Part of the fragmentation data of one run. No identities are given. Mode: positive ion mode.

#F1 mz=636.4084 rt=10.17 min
634.396, 49; 634.147, 58
633.896, 100; 633.644, 88
633.397, 94; 489.293, 49
460.278, 87; 447.270, 68
438.266, 48; 433.254, 47
431.255, 62; 402.235, 47
389.231, 53; 373.218, 47
329.141, 62; 255.108, 45
123.035, 86; 117.085, 56

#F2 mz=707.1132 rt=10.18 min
707.111, 100; 704.199, 1
703.945, 2; 703.693, 3
703.441, 3; 679.429, 1
621.391, 1; 563.351, 1
505.312, 1; 497.300, 1
468.278, 1; 447.271, 1
439.261, 1; 389.233, 1
175.125, 1; 123.036, 1
117.085, 1; 115.070, 1

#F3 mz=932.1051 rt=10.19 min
932.104, 100; 930.593, 7
930.256, 7; 929.924, 8
929.590, 6; 878.210, 1
877.878, 2; 877.539, 1
795.509, 2; 737.470, 2
679.430, 2; 621.391, 2
563.351, 1; 505.313, 1
447.272, 1; 389.234, 1
175.125, 1; 117.086, 1

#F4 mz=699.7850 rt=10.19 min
697.674, 38; 697.425, 100
697.174, 90; 696.923, 48
526.321, 31; 505.312, 28
497.300, 30; 468.279, 40
467.288, 35; 447.271, 43
439.259, 43; 410.236, 35
409.247, 38; 389.232, 31
381.217, 35; 313.185, 27
175.125, 38; 117.085, 41

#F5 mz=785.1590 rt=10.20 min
785.157, 100; 783.493, 3
783.162, 1; 782.828, 2
781.491, 1; 505.297, 1
447.271, 1; 233.165, 1
181.074, 1; 177.105, 1
175.125, 1; 157.114, 1
133.081, 1; 123.037, 1
117.086, 2; 115.070, 1
99.076, 1; 87.041, 1

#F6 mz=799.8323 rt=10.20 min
799.832, 100; 797.502, 1
795.514, 1; 737.475, 1
679.427, 1; 621.392, 2
583.867, 1; 496.305, 1
467.288, 1; 447.274, 1
438.269, 1; 389.234, 1
175.125, 2; 157.115, 1
133.079, 1; 117.086, 2
115.070, 1; 99.076, 1

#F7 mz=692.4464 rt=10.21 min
692.445, 100; 679.438, 1
621.401, 1; 563.361, 1
505.317, 2; 504.310, 1
475.292, 1; 447.277, 1
446.272, 1; 438.274, 1
409.252, 1; 405.233, 1
389.238, 1; 175.126, 1
123.038, 1; 117.087, 1
115.072, 1; 87.042, 1

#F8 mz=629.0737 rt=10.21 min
629.073, 100; 627.511, 2
627.391, 2; 621.400, 1
563.361, 1; 505.317, 2
496.313, 1; 467.292, 2
447.280, 2; 438.272, 1
409.254, 1; 389.236, 2
380.233, 1; 329.146, 1
175.127, 1; 137.053, 1
123.037, 1; 117.088, 1

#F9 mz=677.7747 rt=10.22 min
677.770, 100; 675.922, 4
675.672, 6; 675.418, 11
675.169, 12; 674.917, 9
563.358, 1; 505.319, 2
447.277, 2; 405.234, 1
389.237, 2; 255.109, 1
233.167, 2; 175.125, 2
157.116, 2; 117.087, 3
108.082, 1; 87.042, 2

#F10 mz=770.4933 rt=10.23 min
770.491, 100; 768.836, 1
768.501, 1; 768.166, 1
767.480, 1; 767.226, 1
766.976, 1; 621.394, 1
563.348, 1; 505.309, 1
447.281, 1; 233.166, 1
175.128, 1; 157.118, 1
117.088, 1; 115.072, 1
99.077, 1; 87.041, 1

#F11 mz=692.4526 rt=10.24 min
692.452, 100; 679.446, 1
621.404, 1; 563.364, 1
505.323, 1; 467.297, 1
447.282, 2; 446.274, 1
438.277, 1; 417.255, 1
409.256, 1; 405.234, 1
389.243, 1; 388.235, 1
380.237, 1; 329.147, 1
175.129, 1; 117.088, 1

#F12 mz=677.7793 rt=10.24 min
677.776, 100; 675.928, 1
675.677, 3; 675.426, 5
675.175, 6; 674.924, 4
563.366, 1; 505.326, 1
482.303, 1; 447.284, 1
438.275, 1; 424.264, 1
409.257, 1; 389.243, 1
175.128, 1; 157.118, 1
117.088, 2; 115.073, 1

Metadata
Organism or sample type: Mus musculus
Mass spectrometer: maXis
Preparation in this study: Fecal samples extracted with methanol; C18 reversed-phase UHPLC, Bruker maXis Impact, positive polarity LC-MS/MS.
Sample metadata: material: feces; extract: methanol; method: C18 RP-UHPLC, positive mode, maXis Impact
Study: SEED Mouse Fecal
Keywords: mouse, fecal, SEED
